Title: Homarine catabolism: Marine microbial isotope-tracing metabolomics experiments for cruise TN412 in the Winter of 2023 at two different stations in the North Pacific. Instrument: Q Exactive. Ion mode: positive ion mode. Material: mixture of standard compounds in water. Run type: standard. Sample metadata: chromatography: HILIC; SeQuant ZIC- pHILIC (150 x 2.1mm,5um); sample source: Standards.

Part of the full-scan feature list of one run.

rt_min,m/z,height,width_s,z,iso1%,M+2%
1.38,118.123,2.7e4,10,-,-,-
1.39,112.050,4.5e4,10,-,-,-
1.39,191.118,3.9e4,17,-,-,-
1.39,239.149,3.0e4,5,-,-,-
1.41,608.168,6.8e4,13,-,-,-
1.41,133.032,5.3e4,10,-,-,-
1.41,439.069,4.4e4,7,-,-,-
1.41,265.953,4.3e4,5,-,-,-
1.41,98.060,3.7e4,5,-,-,-
1.41,68.050,3.3e4,26,-,-,-
1.41,420.146,3.1e4,13,-,-,-
1.42,415.091,9.8e4,8,-,-,-
1.42,96.045,3.3e4,43,-,-,-
1.42,96.056,2.8e4,19,-,-,-
1.44,394.244,1.8e5,10,1,25,-
1.44,322.222,1.3e5,18,-,-,-
1.44,306.191,1.3e5,22,-,-,-
1.44,459.055,1.1e5,10,-,-,-
1.44,370.135,9.5e4,7,-,-,-
1.44,265.056,6.5e4,11,-,-,-
1.44,82.053,2.6e4,31,-,-,-
1.46,283.067,6.7e4,10,-,-,-
1.46,285.140,5.2e4,23,-,-,-
1.46,267.952,2.5e4,5,-,-,-
1.47,98.985,3.8e4,67,-,-,-
1.47,231.123,3.6e4,27,-,-,-
1.47,177.055,3.1e4,12,-,-,-
1.49,396.259,2.0e5,10,-,-,-
1.49,356.156,1.2e5,17,-,-,-
1.49,408.223,7.3e4,11,-,-,-
1.49,212.074,5.7e4,9,-,-,-
1.49,112.421,5.6e4,25,-,-,-
1.49,244.264,3.1e4,19,-,-,-
1.49,125.090,3.0e4,29,-,-,-
1.49,112.025,2.7e4,14,-,-,-
1.50,205.144,1.1e5,12,-,-,-
1.50,261.133,7.6e4,10,-,-,-
1.50,112.051,6.1e4,8,-,-,-
1.50,304.176,4.5e4,18,-,-,-
1.50,350.217,4.3e4,14,-,-,-
1.50,563.111,4.0e4,10,-,-,-
1.50,492.324,3.6e4,13,-,-,-
1.50,223.108,3.4e4,6,-,-,-
1.50,346.222,3.3e4,17,-,-,-
1.50,330.228,2.9e4,9,-,-,-
1.50,368.218,2.8e4,7,-,-,-
1.50,369.200,2.6e4,8,-,-,-
1.52,335.206,1.9e5,9,-,-,-
1.52,248.113,1.8e5,10,-,-,-
1.52,336.238,1.7e5,12,1,19,-
1.52,276.144,1.7e5,9,-,-,-
1.52,158.154,7.4e4,14,-,-,-
1.52,112.175,6.6e4,10,-,-,-
1.52,291.180,6.6e4,10,-,-,-
1.52,357.188,5.8e4,9,-,-,-
1.52,378.212,4.9e4,25,-,-,-
1.52,424.290,3.6e4,13,-,-,-
1.52,346.186,3.2e4,7,-,-,-
1.52,106.053,3.1e4,34,-,-,-
1.52,251.985,3.0e4,5,-,-,-
1.52,398.265,2.6e4,6,-,-,-
1.52,73.040,2.5e4,12,-,-,-
1.53,268.212,1.7e5,11,-,-,-
1.53,394.207,1.7e5,10,1,22,-
1.53,262.129,8.5e4,9,-,-,-
1.53,222.170,7.4e4,11,-,-,-
1.53,422.265,5.8e4,15,-,-,-
1.53,397.263,4.2e4,13,-,-,-
1.53,290.160,3.8e4,6,-,-,-
1.53,370.223,3.4e4,10,-,-,-
1.53,239.148,3.3e4,7,-,-,-
1.53,332.171,3.1e4,7,-,-,-
1.53,311.233,2.6e4,10,-,-,-
1.55,277.155,7.4e4,15,-,-,-
1.55,226.199,5.8e4,22,-,-,-
1.55,232.154,4.9e4,12,-,-,-
1.55,114.066,3.3e4,9,-,-,-
1.55,192.138,3.2e4,9,-,-,-
1.55,392.228,3.0e4,6,-,-,-
1.55,354.051,2.6e4,16,-,-,-
1.56,173.081,1.7e5,12,-,-,-
1.56,348.202,1.1e5,12,-,-,-
1.56,239.089,1.1e5,18,-,-,-
1.56,71.050,1.0e5,12,-,-,-
1.56,175.179,7.9e4,8,-,-,-
1.56,338.217,5.5e4,9,-,-,-
1.56,187.097,5.2e4,10,-,-,-
1.56,254.136,4.0e4,7,-,-,-
1.56,406.207,3.9e4,12,-,-,-
1.56,111.067,3.4e4,15,-,-,-
1.56,215.077,3.1e4,11,-,-,-
1.58,251.185,2.2e5,14,-,-,-
1.58,190.107,2.2e5,9,-,-,-
1.58,234.097,1.3e5,8,-,-,-
1.58,235.137,9.8e4,16,-,-,-
1.58,225.073,8.3e4,19,-,-,-
1.58,221.121,7.4e4,8,-,-,-
1.58,206.102,6.0e4,14,-,-,-
1.58,218.139,5.7e4,7,-,-,-
1.58,296.243,5.4e4,13,-,-,-
